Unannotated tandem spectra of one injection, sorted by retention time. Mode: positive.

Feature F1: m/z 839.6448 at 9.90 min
88.1127	1
102.1264	2
263.2484	2
481.4312	6
521.4606	5
524.4752	5
552.4951	1
552.5112	6
654.5505	3
839.6481	100

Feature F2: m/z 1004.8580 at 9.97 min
102.1272	19
577.5239	4
599.5031	10
601.5135	12
603.5502	8
687.6277	17
969.8751	3
1004.8611	100

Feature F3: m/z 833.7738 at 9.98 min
534.4581	33
535.4711	61
536.4762	100
548.4751	37
560.4738	35
562.4904	67
573.4877	31
574.4918	68
576.5075	28
588.5052	27

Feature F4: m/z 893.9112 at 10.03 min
88.1140	100
89.1165	32
116.1441	55
117.1460	16
577.5244	7
578.5269	27
579.5109	14
580.5358	9
606.5623	6
620.5308	9

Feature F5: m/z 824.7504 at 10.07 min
524.4705	10
525.4776	11
526.4827	8
549.4802	10
550.4836	15
551.4893	12
577.5138	6
578.5131	11
579.5200	8
824.7504	100

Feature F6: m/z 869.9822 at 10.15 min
573.4960	25
574.4986	100
575.5149	100
596.4875	51

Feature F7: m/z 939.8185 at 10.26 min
59.0655	6
578.5145	3
591.5137	3
638.5193	5
651.5256	1
854.7413	38
854.7842	3
939.8121	100

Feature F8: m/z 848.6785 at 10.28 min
263.2375	2
313.2747	2
547.4732	4
549.4879	79
551.5042	41
575.5032	100
577.5193	56
603.5365	24
831.7452	6

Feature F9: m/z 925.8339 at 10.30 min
577.5223	27
578.5219	42
603.5366	54
604.5398	100
625.5226	46
626.5226	86
628.5444	17
651.5381	21
652.5411	54
908.7753	93

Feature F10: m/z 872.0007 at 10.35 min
599.5064	17
600.5159	100

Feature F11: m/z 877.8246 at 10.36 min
575.5033	13
576.5072	48
577.5115	92
578.5178	100
579.5260	71
580.5287	54
602.5226	40
603.5256	86
604.5298	76
860.7679	26

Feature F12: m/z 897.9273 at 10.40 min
537.4920	23
563.4941	20
577.5240	19
597.4899	17
598.4899	37
599.5095	70
600.5073	100
602.5282	33
880.7422	39
880.7667	37

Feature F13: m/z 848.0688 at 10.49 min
547.4681	24
548.4792	76
550.4788	40
550.4962	100
573.4822	90
574.4868	55
576.5149	12
588.5145	17
602.5306	8

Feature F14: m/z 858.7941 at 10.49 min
561.5233	100
573.4940	20
585.5139	12
587.5284	16
587.5481	33
599.5093	11
601.4993	9
601.5281	10
841.7679	31
858.8011	60

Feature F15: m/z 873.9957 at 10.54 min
573.4885	31
574.4974	35
575.5012	67
576.4774	14
576.5063	100
599.4977	34
600.4844	17
600.5076	31
602.5253	16
856.7430	47

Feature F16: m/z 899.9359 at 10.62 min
578.5222	9
599.5038	43
600.5079	74
601.5204	50
602.5218	100
603.5359	9
604.5386	13
617.5444	6
626.5236	5
882.7674	50

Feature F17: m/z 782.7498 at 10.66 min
495.4215	3
495.4393	3
509.4943	85
523.4794	20
537.5253	100
565.5524	8
565.5853	4
765.7189	10
765.7408	15

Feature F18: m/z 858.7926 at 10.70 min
240.2690	3
573.4882	9
575.5058	15
601.5195	100
841.7619	2
858.7842	53

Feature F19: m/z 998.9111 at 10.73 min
88.1161	12
100.1125	2
111.0851	6
981.8357	31
981.8707	19
998.9008	100

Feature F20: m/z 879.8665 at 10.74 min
550.4922	4
552.5078	4
577.5192	66
578.5222	94
579.5341	57
580.5372	83
605.5502	63
606.5536	100
608.5682	4
862.7963	5

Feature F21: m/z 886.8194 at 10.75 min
537.5250	4
587.5400	30
589.5574	71
591.5717	7
599.5082	10
601.5162	13
613.5565	5
615.5723	3
869.7985	25
886.8138	100

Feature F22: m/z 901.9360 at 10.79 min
599.5042	2
600.5060	4
601.5185	49
602.5227	100
603.5356	27
604.5386	47
628.5377	3
866.7661	2
884.7791	19

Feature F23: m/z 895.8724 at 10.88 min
580.5330	32
592.5393	36
593.5421	99
594.5486	100
595.5573	72
596.5596	51
607.5560	51
608.5582	53
621.5757	47
622.5787	55

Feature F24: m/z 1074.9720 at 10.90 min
521.4572	10
523.4721	10
545.4546	8
547.4733	11
549.4894	13
573.4886	9
577.5175	11
801.6951	24
829.7248	7
1074.9653	100

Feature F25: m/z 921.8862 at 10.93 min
578.5200	29
605.5466	54
606.5546	78
607.5613	31
619.5658	48
620.5695	91
621.5781	100
622.5825	100
647.5985	25
648.6010	41

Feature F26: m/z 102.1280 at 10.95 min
58.0689	27
60.0485	27
60.0845	13
72.0838	5
74.0993	18
102.1297	100

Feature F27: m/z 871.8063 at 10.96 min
573.4856	43
574.4948	100
575.5092	56
576.5117	81
591.5726	49
598.4951	49
600.5097	77
601.5068	37
854.7227	99
871.8186	66

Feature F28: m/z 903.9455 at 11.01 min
601.5209	6
602.5226	13
603.5342	51
604.5388	100
605.5456	7
606.5530	12
630.5550	3
886.7929	8

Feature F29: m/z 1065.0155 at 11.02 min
522.5256	29
537.4867	26
604.5377	19
695.5580	20
696.5596	26
760.7621	88
782.7360	66
784.7595	32
791.7253	19
808.7582	100

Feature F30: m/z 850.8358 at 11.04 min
549.4885	8
550.4911	5
551.5037	52
576.5047	6
577.5195	100
578.5253	3
579.5316	5
605.5483	5
833.7726	2

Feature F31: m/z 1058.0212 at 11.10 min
102.1282	3
502.5020	3
756.7260	6
758.7364	23
760.7520	11
784.7538	34
786.7629	8
802.7603	3
812.7817	3
1040.9926	100

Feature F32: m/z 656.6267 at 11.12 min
147.1151	5
205.1889	3
309.0389	8
337.0741	4
369.3495	100
591.3630	6
591.3865	9
621.4336	4
639.4280	4
656.6331	19

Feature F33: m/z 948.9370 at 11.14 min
576.5062	22
577.5161	66
604.5371	21
605.5425	24
647.5936	25
648.6010	40
649.6098	100
650.6161	19
651.6194	23
675.6256	74

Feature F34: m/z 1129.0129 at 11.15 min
573.4897	16
575.5051	14
577.5167	19
599.5042	14
601.5191	10
603.5350	7
829.7271	10
855.7438	59
857.7631	5
1129.0126	100

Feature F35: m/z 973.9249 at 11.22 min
574.4929	11
601.5218	36
602.5186	63
604.5353	15
673.6154	46
674.6155	100
675.6250	34
676.6343	82
702.6495	14
956.8695	15

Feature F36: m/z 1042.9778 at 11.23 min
74.0987	3
100.1120	4
504.5148	12
522.5299	18
540.5397	6
760.7537	77
778.7566	11
786.7729	100
804.7720	12
814.8032	4

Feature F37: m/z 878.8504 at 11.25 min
576.5051	3
577.5199	62
578.5231	51
579.5309	100
591.5624	4
603.5376	9
604.5389	31
605.5483	89
607.5970	3
861.8021	7

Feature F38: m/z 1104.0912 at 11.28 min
547.4811	27
550.4900	85
576.4924	43
605.5579	32
858.7813	53
991.8652	32
1043.8320	32
1043.8579	100
1086.8132	51
1086.8667	34

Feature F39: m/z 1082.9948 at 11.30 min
88.1141	11
601.5154	3
601.5334	2
687.6074	1
689.6519	1
800.7810	8
879.7521	1
1022.8297	1
1065.8014	1
1083.0062	100

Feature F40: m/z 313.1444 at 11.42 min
91.0569	55
105.0301	4
149.0219	100
205.0857	11
313.1469	12

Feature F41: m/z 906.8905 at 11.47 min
577.5203	18
579.5268	7
603.5325	7
604.5391	24
605.5485	100
606.5515	44
607.5587	100
632.5733	5
633.5873	31
647.6308	7

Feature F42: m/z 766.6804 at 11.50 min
467.4091	26
493.3717	5
493.4166	21
493.4361	9
495.4430	13
521.4600	26
523.4790	10
549.4897	26
577.5150	18
766.6916	100

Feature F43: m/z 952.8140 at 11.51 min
395.3663	10
577.5247	22
603.5179	50
603.5491	14
605.5566	19
651.5206	13
653.5506	100
678.6368	30
845.5636	15
935.7956	53

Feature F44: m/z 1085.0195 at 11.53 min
88.1145	10
689.6434	1
717.6916	1
882.7530	1
1081.4867	1
1085.0117	100

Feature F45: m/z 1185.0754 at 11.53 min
601.5178	27
603.5362	20
605.5479	20
629.5344	1
629.5565	3
631.5629	4
883.7737	10
885.7853	22
911.7988	7
1185.0728	100

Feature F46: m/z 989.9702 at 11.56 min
575.5045	14
576.5085	18
603.5369	40
604.5408	59
688.6359	17
689.6476	49
690.6505	100
691.6620	13
692.6665	29
716.6663	20

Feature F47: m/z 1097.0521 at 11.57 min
264.2732	8
586.5917	9
756.7266	11
784.7477	11
812.7834	24
814.8000	69
816.8187	13
840.8199	100
842.8300	49
868.8533	38

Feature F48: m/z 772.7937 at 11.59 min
83.0927	3
97.1011	3
125.1341	4
279.2339	4
473.5140	4
475.5194	17
492.5545	7
501.5422	5
755.7637	59
772.7908	100

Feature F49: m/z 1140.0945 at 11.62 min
612.6151	9
782.7366	25
838.8000	9
840.8203	73
842.8387	58
866.8347	66
868.8443	45
894.8639	20
1123.0713	100
1140.0970	23

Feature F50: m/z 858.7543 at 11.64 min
561.4625	5
561.4832	12
563.4910	5
573.4925	5
575.4976	7
599.5063	11
601.5181	28
602.5150	5
793.5490	8
858.7502	100

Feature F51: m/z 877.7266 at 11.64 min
575.4998	3
576.5066	8
577.5189	55
578.5227	100
579.5303	3
580.5334	4
603.5341	28
604.5376	69
860.7836	2

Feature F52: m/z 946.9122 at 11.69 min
88.1137	7
575.5073	4
577.5182	6
603.5355	9
647.6353	100
649.6508	8
673.6517	35
675.6670	25
929.8962	14
946.9027	97

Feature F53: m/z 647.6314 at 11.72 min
57.0758	2
441.2880	2
596.3371	1
645.3846	1
647.6343	100

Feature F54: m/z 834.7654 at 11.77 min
535.4717	18
537.4852	14
547.4683	5
549.4924	11
561.4857	20
563.5000	16
575.5073	17
577.5149	9
589.5068	6
834.7550	100

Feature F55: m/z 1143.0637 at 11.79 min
575.4997	12
577.5178	32
603.5334	54
840.8217	7
842.8257	7
843.8378	31
869.8488	31
885.7880	7
1126.0898	100
1143.0620	82

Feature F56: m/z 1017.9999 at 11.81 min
603.5358	36
604.5394	49
631.5673	4
632.5706	8
690.6496	7
716.6649	6
717.6778	46
718.6806	100
720.6949	7
1000.9421	5

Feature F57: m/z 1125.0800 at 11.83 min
586.5909	5
756.7151	6
784.7593	9
840.8154	14
842.8344	50
844.8569	7
868.8470	60
870.8668	17
896.8832	7
1125.0868	100

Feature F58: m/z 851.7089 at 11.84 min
549.4901	2
550.4923	4
551.5019	13
552.5058	23
577.5186	26
578.5222	48
579.5267	1
580.5330	2
606.5611	2
851.7140	100

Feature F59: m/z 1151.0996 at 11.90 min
264.2676	8
612.6038	11
614.6269	9
782.7410	23
866.8308	22
868.8471	100
870.8665	48
894.8643	58
896.8828	26
1151.1061	91

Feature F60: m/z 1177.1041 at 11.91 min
262.2542	4
264.2689	4
612.6152	9
614.6167	6
808.7619	10
810.7742	3
892.8513	16
894.8669	99
896.8800	40
1177.0928	100

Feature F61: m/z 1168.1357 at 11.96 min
782.7411	26
810.7540	9
866.8308	11
868.8530	61
870.8560	30
870.8876	10
894.8581	38
896.8879	10
1151.1083	100
1168.1295	23

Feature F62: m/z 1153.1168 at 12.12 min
264.2670	4
614.6223	4
812.7878	3
868.8510	21
870.8617	62
872.8827	6
888.8776	4
896.8792	31
898.9019	4
1153.1234	100

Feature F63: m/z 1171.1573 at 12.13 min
605.5558	3
614.6251	3
785.7639	3
868.8526	8
869.8539	22
870.8661	17
871.8705	41
896.8797	8
897.8839	29
1154.1268	100

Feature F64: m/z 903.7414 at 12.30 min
601.5194	6
602.5240	11
603.5345	57
604.5392	100
605.5485	6
606.5544	10
630.5574	2
886.7964	6
903.7421	18

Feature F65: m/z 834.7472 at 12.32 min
535.4752	19
537.4919	15
547.4758	5
549.4897	12
561.4918	20
563.5049	16
575.5048	22
577.5132	6
589.5178	8
834.7570	100

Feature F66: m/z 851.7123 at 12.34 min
549.4869	1
550.4939	3
551.5037	10
552.5082	15
577.5203	17
578.5233	36
579.5302	1
606.5521	1
816.6723	1
851.7123	100

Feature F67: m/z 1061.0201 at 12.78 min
549.4885	3
577.5197	16
605.5527	3
675.6470	1
759.7272	2
761.7394	22
787.7593	20
789.7723	1
815.7802	1
1061.0250	100

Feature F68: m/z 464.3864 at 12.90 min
74.0993	100
88.1157	9
147.0700	4
207.0360	14
223.0646	12
341.0156	21
343.0183	35
429.0858	28
431.0938	37
447.1168	85

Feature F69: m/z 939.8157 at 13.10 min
59.0632	3
854.7261	22
857.7167	1
857.7573	4
879.7460	10
881.7558	31
895.7397	1
939.8141	100

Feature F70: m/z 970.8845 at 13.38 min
88.1131	12
601.5130	2
621.2974	2
845.5488	5
885.7706	1
887.6577	1
905.6508	2
935.6659	1
935.6967	2
970.8786	100

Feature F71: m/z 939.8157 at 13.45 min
59.0643	3
854.7333	18
857.7514	3
879.7457	14
881.7603	35
895.7245	2
939.8180	100

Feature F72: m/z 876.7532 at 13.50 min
575.5043	6
576.5082	5
577.5199	100
578.5242	3
579.5299	6
602.5235	4
603.5354	62
605.5493	2
859.7753	3

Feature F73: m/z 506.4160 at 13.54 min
88.1135	27
102.1303	4
116.1440	90
471.2319	3
506.4167	100

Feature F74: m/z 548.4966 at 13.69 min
88.1140	7
107.0495	22
149.0601	45
163.1125	11
167.0702	30
205.1230	6
419.3535	88
475.4168	100
489.2527	14
531.4790	17

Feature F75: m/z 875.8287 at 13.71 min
263.2385	2
575.5049	53
576.5080	100
577.5204	37
578.5238	68
601.5197	40
602.5245	85
603.5357	7
604.5403	15
858.7637	15

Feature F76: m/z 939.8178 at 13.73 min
59.0629	2
640.5483	2
854.7224	17
857.7380	4
879.6409	1
879.7372	12
881.6998	2
881.7540	24
895.7369	4
939.8168	100

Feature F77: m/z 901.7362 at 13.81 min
600.5099	4
601.5207	52
602.5233	100
603.5358	27
604.5385	49
628.5372	2
866.7664	2
884.7791	19

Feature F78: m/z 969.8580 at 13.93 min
59.0617	4
88.1133	6
851.7106	3
853.7184	6
855.7408	11
884.7701	16
909.7552	4
909.7813	8
951.6035	3
969.8689	100

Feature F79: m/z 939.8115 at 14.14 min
59.0656	2
854.7278	12
857.7067	1
879.7400	7
879.7749	1
881.7618	26
895.7126	1
939.8143	100

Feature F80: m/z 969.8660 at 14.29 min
59.0636	2
88.1137	4
884.7628	11
884.8068	6
909.7943	6
969.8667	100

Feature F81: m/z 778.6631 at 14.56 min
116.1440	6
221.0480	18
237.0436	5
461.2928	6
473.3308	25
491.3395	4
725.6108	10
743.6234	100
761.6322	15
778.6613	77

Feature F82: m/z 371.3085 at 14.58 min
59.0637	100
88.1140	33
111.0473	28
129.0549	19
222.9940	17
223.0362	17
267.0030	32
311.1270	20
355.0675	37
371.3120	55

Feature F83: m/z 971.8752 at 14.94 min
88.1134	7
622.3152	3
846.5442	15
846.5709	3
864.5618	4
876.5993	5
888.6330	2
906.6537	5
936.6702	3
971.8788	100

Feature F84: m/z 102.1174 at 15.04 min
57.0741	3
58.0685	74
60.0477	100
60.0841	51
72.0829	14
74.0987	51

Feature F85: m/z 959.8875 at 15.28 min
100.1104	2
102.1293	1
603.5338	2
660.6125	2
853.7281	4
877.7321	20
959.8810	100

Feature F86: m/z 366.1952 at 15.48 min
80.9527	3
88.1138	43
201.0480	17
204.0540	4
261.9996	4
263.0165	10
279.0937	100
296.9181	7
314.9265	10
366.2003	45

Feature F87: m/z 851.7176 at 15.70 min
549.4944	1
550.4921	2
551.5028	5
552.5061	9
571.4666	1
577.5198	11
578.5220	21
800.6331	3
816.6636	4
851.7109	100

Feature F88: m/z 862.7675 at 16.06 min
549.4785	10
563.5023	100
563.5259	20
565.5293	51
575.5016	35
575.5247	10
577.5209	35
589.5206	58
603.5228	34
603.5496	8

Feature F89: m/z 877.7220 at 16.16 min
576.5090	3
577.5204	34
578.5232	55
579.5353	2
580.5372	2
602.5198	1
603.5363	18
604.5400	36
860.7789	1
877.7322	100

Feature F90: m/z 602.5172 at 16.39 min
88.1132	51
212.1196	3
272.9429	2
494.3351	1
525.2148	10
537.2589	8
542.1579	5
542.2122	4
555.2847	6
602.5197	100

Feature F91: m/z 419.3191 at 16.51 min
88.1122	21
89.1183	19
149.0223	92
255.0590	16
257.0063	28
314.9798	28
315.1977	17
336.1500	32
358.9493	45
419.3183	100

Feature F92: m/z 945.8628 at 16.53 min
59.0635	2
88.1132	5
600.4922	2
854.7489	1
879.7114	1
879.7646	1
880.8566	1
945.8650	100

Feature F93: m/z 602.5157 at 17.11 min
88.1139	44
212.1167	1
525.2197	3
602.5192	100

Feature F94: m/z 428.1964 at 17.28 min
88.1134	80
102.1276	80
238.9701	37
323.9095	26
323.9517	19
338.8554	15
343.1370	15
367.8361	16
367.9579	37
428.1987	100

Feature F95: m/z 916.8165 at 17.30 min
59.0617	4
88.1116	2
603.5215	4
617.5444	2
821.4600	5
839.4896	1
851.5266	3
863.5455	2
881.7521	3
916.8235	100

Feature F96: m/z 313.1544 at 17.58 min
65.0407	4
91.0554	82
105.0274	4
128.9537	2
149.0229	100
205.0868	29
269.0361	9

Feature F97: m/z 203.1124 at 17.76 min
82.9990	94
101.0089	49
101.9497	6
102.9561	44
143.0546	100
203.1099	49

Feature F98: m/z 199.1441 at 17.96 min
57.9465	13
98.9608	30
98.9761	63
113.9843	25
116.9489	31
157.1005	20
157.9752	100
158.0113	55
180.9778	26
199.1411	56

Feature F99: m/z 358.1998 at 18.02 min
152.0629	5
165.0670	3
215.0297	4
229.0416	10
256.9656	46
274.9720	3
298.9578	7
313.1360	3
341.0955	100
358.2031	13

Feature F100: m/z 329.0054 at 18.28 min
98.9851	100
174.9845	4
174.9952	33
176.9844	27
202.9616	5
250.9946	32
252.9956	24
253.0115	5
329.0086	97

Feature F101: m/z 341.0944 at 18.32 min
98.9756	8
130.9284	8
158.9050	17
165.0703	6
218.9563	6
265.0645	6
280.9129	8
296.8657	7
296.9618	10
341.0946	100

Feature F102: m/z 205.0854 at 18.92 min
98.9774	32
102.9753	22
102.9990	15
104.9504	15
122.9331	24
145.0060	17
145.0173	100
160.9507	37
170.9667	19
187.0041	30

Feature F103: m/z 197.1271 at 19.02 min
113.0357	34
152.9266	35
154.9771	9
155.0813	4
155.0913	22
197.1270	100

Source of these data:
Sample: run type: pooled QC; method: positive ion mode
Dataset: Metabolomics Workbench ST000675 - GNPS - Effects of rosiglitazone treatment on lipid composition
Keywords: Metabolomics Workbench, ST000675, MS analysis
